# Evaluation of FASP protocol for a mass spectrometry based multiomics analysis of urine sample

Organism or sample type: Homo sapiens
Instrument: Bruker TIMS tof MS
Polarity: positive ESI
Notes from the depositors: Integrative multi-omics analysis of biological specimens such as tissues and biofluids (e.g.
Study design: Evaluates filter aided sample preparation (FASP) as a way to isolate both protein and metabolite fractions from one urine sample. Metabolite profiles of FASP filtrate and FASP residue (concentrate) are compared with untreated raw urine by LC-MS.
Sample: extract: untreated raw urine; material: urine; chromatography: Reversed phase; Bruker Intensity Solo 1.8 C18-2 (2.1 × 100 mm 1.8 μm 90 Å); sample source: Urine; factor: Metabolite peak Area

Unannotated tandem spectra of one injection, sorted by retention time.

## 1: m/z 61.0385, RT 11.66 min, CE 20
ProductMz	43.309	45.528
Relative	1.000	1.000

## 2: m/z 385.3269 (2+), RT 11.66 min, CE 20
ProductMz	41.038	41.508	46.555	63.496	65.191	72.079	79.862	98.873	110.839	115.607	129.369	130.591	140.273	142.045	158.105	174.936	179.203	184.070	185.070	193.918	222.040	225.154	246.092	251.173	254.179	266.062	271.195	428.267
Relative	0.654	0.173	0.173	0.173	0.173	0.173	0.173	0.173	0.173	0.173	0.173	0.173	0.173	0.692	0.596	0.173	0.173	1.000	0.519	0.173	0.577	0.808	0.596	0.750	0.731	0.711	0.827	0.539

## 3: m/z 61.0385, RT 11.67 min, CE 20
ProductMz	44.013	44.084	46.053	50.514
Relative	1.000	0.225	0.225	0.225

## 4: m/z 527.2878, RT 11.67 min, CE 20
ProductMz	45.035	61.038	123.005	123.115	129.064	155.006	158.105	161.129	163.013	163.109	171.976	173.130	219.171	226.867	241.191	247.202	253.188	255.205	273.218	276.115	293.971	315.175	340.290	341.299	346.024	347.124	353.280	431.242
Relative	0.226	0.335	0.342	0.177	0.213	0.201	0.177	0.323	0.195	0.281	0.226	0.287	0.396	0.274	0.232	0.244	0.110	0.439	1.000	0.207	0.213	0.122	0.226	0.122	0.390	0.287	0.152	0.122

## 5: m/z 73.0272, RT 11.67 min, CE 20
ProductMz	49.482	50.059	56.223	59.392	61.738
Relative	1.000	1.000	1.000	1.000	1.000

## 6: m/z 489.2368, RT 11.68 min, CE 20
ProductMz	102.991	128.057	155.084	191.196	196.939	199.018	214.225	231.046	232.259	244.169	246.038	256.890	312.226	314.181	316.148	355.212	377.214	400.091	416.506	425.828	426.023	427.250	433.834	443.165	452.003	462.820	489.237
Relative	0.079	0.079	0.368	0.079	0.079	0.333	0.079	0.307	0.079	0.298	0.324	0.079	0.079	0.360	0.184	0.342	0.307	0.193	0.079	0.079	0.079	0.079	0.079	0.079	0.079	0.079	1.000

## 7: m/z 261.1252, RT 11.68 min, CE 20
ProductMz	55.058	66.889	67.023	76.958	85.110	133.100	138.008	148.909	161.106	175.069	195.801	209.196	261.124
Relative	0.738	0.071	0.071	0.071	0.071	0.444	0.071	0.071	0.310	0.071	0.071	0.071	1.000

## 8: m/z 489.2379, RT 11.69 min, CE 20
ProductMz	43.072	50.917	85.058	85.070	110.932	139.038	156.076	162.097	169.095	169.798	199.018	225.227	258.985	288.046	313.210	325.245	354.812	397.201	413.061	422.785	429.130	431.291	434.227	437.252	447.956	461.716	469.383	489.237
Relative	0.362	0.078	0.078	0.078	0.078	0.336	0.328	0.078	0.310	0.078	0.181	0.078	0.078	0.078	0.569	0.078	0.078	0.078	0.293	0.078	0.302	0.302	0.078	0.276	0.078	0.431	0.078	1.000

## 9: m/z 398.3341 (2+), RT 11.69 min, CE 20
ProductMz	41.038	41.277	43.053	45.033	45.140	55.053	57.070	67.054	69.069	86.097	95.082	105.068	106.071	110.102	116.926	123.116	141.974	151.109	154.092	155.085	159.116	161.130	163.109	165.085	184.070	203.179	217.119	264.266
Relative	0.544	0.156	1.000	0.821	0.250	0.170	0.893	0.232	0.812	0.384	0.335	0.156	0.232	0.214	0.183	0.205	0.156	0.196	0.232	0.165	0.415	0.232	0.161	0.299	0.268	0.214	0.339	0.509

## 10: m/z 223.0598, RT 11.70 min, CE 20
ProductMz	44.525	45.015	45.021	69.072	79.055	110.095	118.999	121.012	133.022	162.930	164.911	176.973	192.000	207.029
Relative	0.136	0.773	0.939	0.758	0.985	0.379	0.712	0.500	0.591	0.788	0.621	0.606	1.000	0.364

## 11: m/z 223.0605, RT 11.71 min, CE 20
ProductMz	42.999	45.015	46.931	53.036	63.942	118.927	118.996	138.023	153.984	160.952	164.981	175.973	177.984	178.961	190.997	204.135	207.029	209.824
Relative	0.372	0.589	0.070	0.279	0.295	0.093	0.341	0.372	0.070	0.248	0.395	0.240	0.202	0.225	1.000	0.333	0.930	0.070

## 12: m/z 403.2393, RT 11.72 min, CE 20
ProductMz	55.054	57.077	61.037	95.084	114.891	152.999	155.925	172.083	184.835	192.171	194.106	196.088	248.025	264.258	274.764	278.083	314.789	331.243	334.908	344.125	376.460	385.341	388.188	403.239
Relative	0.439	0.073	0.398	0.423	0.073	0.073	0.073	0.317	0.073	0.073	0.073	0.187	0.073	0.390	0.073	0.398	0.228	0.309	0.073	0.260	0.073	0.146	0.285	1.000

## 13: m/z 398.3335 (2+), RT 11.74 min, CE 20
ProductMz	40.967	41.037	45.032	46.037	46.069	55.055	57.071	58.072	61.039	67.054	69.069	71.086	71.099	73.027	85.098	102.090	106.073	119.083	120.089	121.066	121.100	123.115	135.920	160.120	184.071	320.180	327.124	379.207
Relative	0.163	0.629	0.926	0.381	0.163	0.441	0.238	0.391	1.000	0.376	0.223	0.470	0.178	0.183	0.272	0.218	0.391	0.248	0.203	0.238	0.178	0.178	0.228	0.163	0.564	0.223	0.252	0.208

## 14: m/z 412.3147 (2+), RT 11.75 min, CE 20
ProductMz	43.041	44.385	45.032	57.474	58.062	79.111	91.054	92.972	137.060	143.104	198.062	203.088	227.083	227.127	250.845	263.446	269.186	300.191	320.258	327.335	333.225	337.197	338.340	365.849	397.282	405.424	412.314	415.291
Relative	0.179	0.062	0.158	0.034	0.151	0.034	0.127	0.034	0.103	0.141	0.062	0.117	0.100	0.117	0.141	0.127	0.117	0.199	0.100	0.031	0.055	0.103	0.031	0.062	0.151	0.062	1.000	0.048

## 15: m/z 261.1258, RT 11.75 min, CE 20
ProductMz	52.910	67.055	107.954	125.865	129.101	137.149	146.037	157.799	204.894	225.124	229.912	261.128
Relative	0.125	0.708	0.139	0.125	0.125	0.125	0.125	0.125	0.889	0.417	0.125	1.000

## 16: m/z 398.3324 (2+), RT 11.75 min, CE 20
ProductMz	41.039	43.053	45.034	55.053	61.042	67.053	69.032	77.036	81.069	85.099	87.039	96.087	109.098	121.112	123.112	135.115	147.113	157.100	167.138	177.163	185.076	203.178	247.216	250.106	264.266	265.050	479.324	672.766
Relative	0.669	0.407	1.000	0.398	0.347	0.415	0.398	0.390	0.407	0.856	0.356	0.356	0.813	0.381	0.347	0.602	0.347	0.390	0.347	0.415	0.381	0.491	0.373	0.415	0.949	0.449	0.805	0.407

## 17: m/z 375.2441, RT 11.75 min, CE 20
ProductMz	55.054	140.981	155.131	165.086	179.117	187.052	190.831	205.029	206.046	218.091	241.084	261.216	309.364	311.157	315.040	316.221	318.860	330.331	348.780	356.261	357.283	359.156	375.244
Relative	0.071	0.010	0.010	0.040	0.011	0.050	0.010	0.010	0.040	0.010	0.081	0.031	0.010	0.030	0.010	0.033	0.010	0.025	0.010	0.018	0.039	0.042	1.000

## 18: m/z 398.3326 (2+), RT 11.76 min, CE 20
ProductMz	45.033	55.054	57.069	58.063	59.012	61.039	67.053	71.084	73.053	79.055	81.070	82.072	105.067	107.085	121.064	123.117	132.085	146.100	147.118	160.124	161.128	162.944	177.945	184.069	262.249	263.251	272.162	479.326
Relative	0.800	0.490	0.642	0.359	0.310	0.497	0.503	0.365	0.359	0.248	0.338	0.359	1.000	0.290	0.338	0.338	0.262	0.490	0.379	0.297	0.365	0.290	0.400	0.848	0.545	0.276	0.448	0.386

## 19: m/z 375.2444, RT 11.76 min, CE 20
ProductMz	41.044	56.030	58.958	64.978	83.905	105.023	126.939	130.957	145.098	159.026	164.152	181.068	201.019	222.926	263.313	266.259	270.782	284.135	331.840	346.138	355.339	375.244
Relative	0.065	0.016	0.016	0.016	0.016	0.016	0.016	0.041	0.065	0.074	0.038	0.088	0.070	0.016	0.016	0.016	0.016	0.074	0.016	0.016	0.016	1.000

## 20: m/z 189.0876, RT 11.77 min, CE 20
ProductMz	93.026	93.065	115.980	131.082	165.088
Relative	0.351	1.000	0.158	0.790	0.158

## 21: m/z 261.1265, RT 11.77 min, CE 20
ProductMz	40.030	55.933	58.714	62.064	66.652	68.004	74.898	75.727	84.124	85.151	86.181	101.411	102.211	117.068	125.637	156.885	168.396	177.741	202.141	244.626	261.129
Relative	0.158	0.421	0.158	0.631	0.158	1.000	0.158	0.158	0.158	0.158	0.158	0.158	0.158	0.421	0.158	0.772	0.158	0.158	0.158	0.158	0.631

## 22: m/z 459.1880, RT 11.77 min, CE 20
ProductMz	43.058	45.033	58.954	67.069	121.063	142.935	148.051	159.034	160.946	161.869	166.093	170.118	199.207	213.161	241.184	242.741	269.225	285.186	290.296	296.954	315.172	345.200	347.089	376.964	380.099	401.284	422.773	459.191
Relative	0.168	0.465	0.031	0.031	0.115	0.098	0.031	0.133	0.189	0.031	0.136	0.031	0.031	0.112	0.031	0.031	0.108	0.126	0.031	0.031	0.157	0.189	0.098	0.056	0.122	0.091	0.129	1.000

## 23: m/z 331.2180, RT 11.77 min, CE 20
ProductMz	105.078	147.112	152.031	158.903	160.090	176.783	207.099	214.027	222.945	239.172	239.223	245.977	268.176	269.148	273.112	310.346	314.965
Relative	0.184	1.000	0.184	0.184	0.918	0.184	0.979	0.653	0.184	0.755	0.184	0.673	0.979	0.714	0.510	0.184	0.184

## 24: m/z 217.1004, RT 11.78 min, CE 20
ProductMz	49.988	56.943	68.088	71.928	72.045	84.910	156.979	203.906	217.100
Relative	0.196	0.913	0.196	1.000	0.761	0.196	0.196	0.196	0.348

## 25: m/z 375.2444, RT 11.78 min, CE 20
ProductMz	52.026	57.069	70.063	87.000	93.126	139.014	150.133	153.094	179.982	183.827	189.185	209.073	210.138	211.142	233.256	235.972	238.917	244.154	249.102	275.940	283.117	299.187	311.072	320.240	331.217	356.137	356.192	375.244
Relative	0.015	0.226	0.057	0.015	0.015	0.015	0.018	0.015	0.015	0.015	0.015	0.049	0.015	0.036	0.015	0.015	0.015	0.015	0.043	0.015	0.047	0.098	0.015	0.054	0.041	0.038	0.046	1.000

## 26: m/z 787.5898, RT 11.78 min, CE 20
ProductMz	60.081	124.998	184.071	184.121	185.070	589.322	604.527	605.537	694.396	703.959	785.634	787.591
Relative	0.024	0.032	1.000	0.023	0.038	0.023	0.026	0.042	0.021	0.021	0.024	0.103

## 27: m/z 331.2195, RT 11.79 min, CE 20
ProductMz	49.024	55.935	59.048	67.053	90.910	91.953	94.921	95.069	121.099	123.059	123.076	147.041	163.035	166.998	201.121	289.012	323.796	328.012
Relative	0.118	0.526	0.553	1.000	0.118	0.118	0.118	0.118	0.447	0.118	0.184	0.631	0.421	0.566	0.737	0.118	0.118	0.118

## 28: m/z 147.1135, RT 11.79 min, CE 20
ProductMz	47.724	51.087	55.061	60.732	65.376	78.928	85.655	88.496	89.572	92.835	104.629	104.972	108.291	112.326	132.220
Relative	0.155	0.155	1.000	0.155	0.155	0.155	0.155	0.155	0.155	0.155	0.155	0.155	0.155	0.155	0.155

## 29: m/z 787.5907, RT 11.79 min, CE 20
ProductMz	60.079	124.998	184.070	185.073	289.006	502.321	785.568	785.643	787.592
Relative	0.024	0.040	1.000	0.053	0.022	0.025	0.024	0.028	0.102

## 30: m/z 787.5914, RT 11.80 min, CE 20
ProductMz	60.081	86.095	104.108	107.048	124.997	184.070	185.075	186.076	342.303	785.564	785.645	787.592
Relative	0.026	0.021	0.021	0.022	0.020	1.000	0.074	0.032	0.023	0.029	0.044	0.090

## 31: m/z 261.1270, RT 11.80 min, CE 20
ProductMz	43.950	45.031	61.037	66.079	68.029	82.886	91.052	123.079	155.084	238.839	246.887	250.735	255.280	257.195	259.198	261.129
Relative	0.173	0.769	0.942	0.173	0.173	0.173	1.000	0.269	0.558	0.173	0.173	0.173	0.173	0.173	0.173	0.692

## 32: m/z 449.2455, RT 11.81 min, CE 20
ProductMz	56.942	87.067	99.998	103.947	114.092	131.082	132.979	143.085	157.107	158.179	193.929	201.052	222.870	224.747	237.869	254.879	255.207	270.896	273.223	274.217	279.206	300.758	304.214	318.658	326.363	332.703	336.241	449.244
Relative	0.110	0.110	0.110	0.110	0.110	0.439	0.110	0.610	0.415	0.110	1.000	0.476	0.110	0.110	0.573	0.110	0.671	0.110	0.415	0.610	0.305	0.110	0.402	0.110	0.110	0.110	0.342	0.293

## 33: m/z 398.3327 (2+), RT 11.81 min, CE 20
ProductMz	41.038	42.041	43.017	45.033	57.033	57.069	69.070	73.027	89.060	97.058	101.024	105.066	110.973	117.065	124.998	133.102	139.972	149.057	149.130	159.108	183.101	184.070	203.175	204.183	211.128	245.007	264.266	265.272
Relative	0.309	0.131	0.176	1.000	0.126	0.374	0.218	0.322	0.114	0.121	0.116	0.161	0.171	0.104	0.119	0.153	0.124	0.158	0.129	0.099	0.139	0.260	0.111	0.173	0.119	0.114	0.297	0.121

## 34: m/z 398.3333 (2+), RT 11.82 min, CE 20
ProductMz	41.038	43.056	45.033	53.039	57.068	59.418	69.069	71.083	81.066	89.060	91.053	105.065	119.081	126.020	133.084	136.116	161.131	162.944	173.131	175.005	178.129	184.071	199.020	257.031	265.269	271.149	312.034	320.194
Relative	0.613	0.324	1.000	0.317	0.887	0.063	0.873	0.380	0.239	0.437	0.268	0.359	0.401	0.225	0.183	0.359	0.380	0.239	0.232	0.246	0.232	0.895	0.282	0.275	0.204	0.141	0.070	0.331

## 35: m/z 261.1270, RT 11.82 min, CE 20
ProductMz	51.938	81.069	84.910	92.993	153.050	167.940	176.048	183.038	184.072	189.864	202.772	250.880
Relative	1.000	0.657	0.134	0.134	0.134	0.134	0.134	0.492	0.761	0.134	0.134	0.134

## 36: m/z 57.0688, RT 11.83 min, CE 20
ProductMz	53.414
Relative	1.000

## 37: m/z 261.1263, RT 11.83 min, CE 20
ProductMz	54.004	71.084	75.024	91.042	120.089	135.966	197.186	211.827	219.781	261.125
Relative	0.077	0.085	0.444	0.077	0.077	0.077	0.273	0.077	0.077	1.000

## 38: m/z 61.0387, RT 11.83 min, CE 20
ProductMz	49.279	54.932	57.277	58.707
Relative	1.000	1.000	1.000	1.000

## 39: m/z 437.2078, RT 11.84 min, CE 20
ProductMz	65.037	79.945	98.987	133.064	184.068	198.130	222.776	232.942	249.130	251.290	263.092	263.162	265.242	278.932	322.290	323.086	326.207	329.271	339.285	340.284	348.786	373.320	383.224	419.293	424.233	437.203
Relative	0.324	0.042	0.150	0.277	0.244	0.141	0.042	0.042	0.042	0.042	0.122	0.221	0.169	0.042	0.042	0.183	0.080	0.042	0.141	0.066	0.042	0.042	0.042	0.117	0.122	1.000

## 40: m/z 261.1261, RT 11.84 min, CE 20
ProductMz	43.925	45.576	50.742	55.640	56.942	57.935	58.108	58.617	63.689	70.738	74.933	82.469	85.979	96.117	116.035	131.081	135.869	136.692	145.416	147.807	149.995	204.106	261.128
Relative	0.072	0.072	0.072	0.072	0.312	0.192	0.072	0.072	0.072	0.072	0.072	0.072	0.072	0.072	0.072	0.392	0.072	0.072	1.000	0.072	0.248	0.440	0.832

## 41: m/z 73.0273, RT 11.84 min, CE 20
ProductMz	45.848	52.674	64.414	64.848	65.702	68.597
Relative	1.000	1.000	1.000	1.000	1.000	1.000

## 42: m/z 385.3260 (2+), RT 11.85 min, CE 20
ProductMz	41.039	42.961	43.018	43.053	45.033	71.083	73.288	73.676	85.563	90.850	94.347	95.069	99.098	125.059	172.084	184.069	184.561	197.102	222.924	224.214	232.568	235.079	239.972	249.001	264.268	307.082	310.172	762.786
Relative	0.563	0.127	0.718	0.761	0.789	0.225	0.127	0.127	0.127	0.127	0.127	0.127	0.127	0.676	0.620	1.000	0.127	0.578	0.394	0.296	0.127	0.761	0.127	0.817	0.394	0.535	0.338	0.282

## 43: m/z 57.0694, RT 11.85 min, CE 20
ProductMz	43.088	43.098	44.385	47.508	51.072	55.343
Relative	0.900	1.000	0.900	0.900	0.900	0.900

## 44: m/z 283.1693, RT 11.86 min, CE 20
ProductMz	41.810	45.032	47.556	52.937	55.053	57.061	61.497	63.920	67.052	67.371	69.069	79.692	85.898	91.715	119.193	166.130	177.964	196.975	226.212	261.886
Relative	0.069	1.000	0.069	0.069	0.275	0.275	0.069	0.069	0.740	0.069	0.382	0.069	0.069	0.069	0.069	0.450	0.130	0.221	0.351	0.282

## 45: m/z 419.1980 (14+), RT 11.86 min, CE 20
ProductMz	61.038	69.072	71.084	124.989	140.996	154.998	162.998	184.071	199.018	200.019	203.182	217.028	222.912	223.103	225.144	233.045	277.234	360.176	390.286	419.200	421.218	421.287	433.824	477.838	478.316	493.378	521.301	524.064
Relative	0.746	0.358	0.851	0.537	0.433	0.493	0.403	0.672	0.716	0.508	0.687	1.000	0.149	0.702	0.313	0.672	0.582	0.508	0.970	0.478	0.597	0.657	0.134	0.134	0.134	0.134	0.299	0.134

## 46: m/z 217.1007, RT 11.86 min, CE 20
ProductMz	55.992	70.907	116.957	122.846	142.880	153.903	164.878	172.055	186.978	195.884	198.181	198.243	214.004
Relative	0.243	0.243	0.243	0.243	0.243	0.243	0.243	0.865	0.243	0.243	0.973	1.000	0.243

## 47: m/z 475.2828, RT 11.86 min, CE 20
ProductMz	57.067	69.068	119.081	131.048	147.117	160.847	193.156	197.149	204.836	204.921	221.881	226.285	232.201	244.758	246.734	255.742	256.970	260.206	260.266	280.968	281.242	284.236	293.018	299.119	308.129	339.187	358.153	447.298
Relative	1.000	0.684	0.263	0.737	0.540	0.118	0.540	0.290	0.118	0.118	0.118	0.118	0.118	0.118	0.118	0.118	0.118	0.118	0.118	0.118	0.171	0.710	0.118	0.592	0.118	0.395	0.118	0.342

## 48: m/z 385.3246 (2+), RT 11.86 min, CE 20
ProductMz	40.527	44.048	45.404	45.803	55.636	57.067	60.675	61.186	67.975	71.072	72.752	78.593	80.926	89.287	97.062	111.794	119.308	184.070	187.037	199.018	226.047	234.436	253.193	293.702	294.149	295.715	323.292	351.981
Relative	0.120	0.773	0.120	0.120	0.120	1.000	0.120	0.120	0.120	0.720	0.120	0.120	0.120	0.120	0.854	0.120	0.120	0.413	0.480	0.520	0.720	0.120	0.693	0.120	0.120	0.120	0.427	0.600

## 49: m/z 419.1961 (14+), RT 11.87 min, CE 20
ProductMz	44.052	53.782	57.239	106.071	111.112	126.946	216.964	237.183	243.131	253.879	323.262	331.342	343.215	361.271	366.397	421.051	421.677	422.939	438.864	472.281	478.325	564.898	566.430	570.440	598.526	646.708	652.605	667.221
Relative	0.948	0.155	0.155	0.811	0.966	0.914	0.172	0.535	0.362	0.552	0.621	1.000	0.172	0.241	0.259	0.172	0.259	0.241	0.155	0.155	0.500	0.155	0.172	0.155	0.155	0.155	0.155	0.448

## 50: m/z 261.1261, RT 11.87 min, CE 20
ProductMz	63.089	122.071	143.061	145.100	171.113	216.885	241.885	261.125
Relative	0.200	0.200	0.200	0.578	1.000	0.200	0.200	0.800

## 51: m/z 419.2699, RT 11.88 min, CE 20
ProductMz	41.038	98.984	100.086	109.100	121.026	135.113	138.983	142.072	152.061	153.091	154.875	159.113	163.079	163.810	176.988	196.117	199.035	220.999	243.131	244.129	254.041	305.154	317.245	333.250	361.263	383.194	390.796	419.271
Relative	0.219	0.192	0.030	0.138	0.151	0.145	0.145	0.158	0.057	0.030	0.118	0.098	0.246	0.030	0.030	0.077	0.101	0.125	0.081	0.051	0.205	0.118	0.125	0.101	0.094	0.118	0.168	1.000
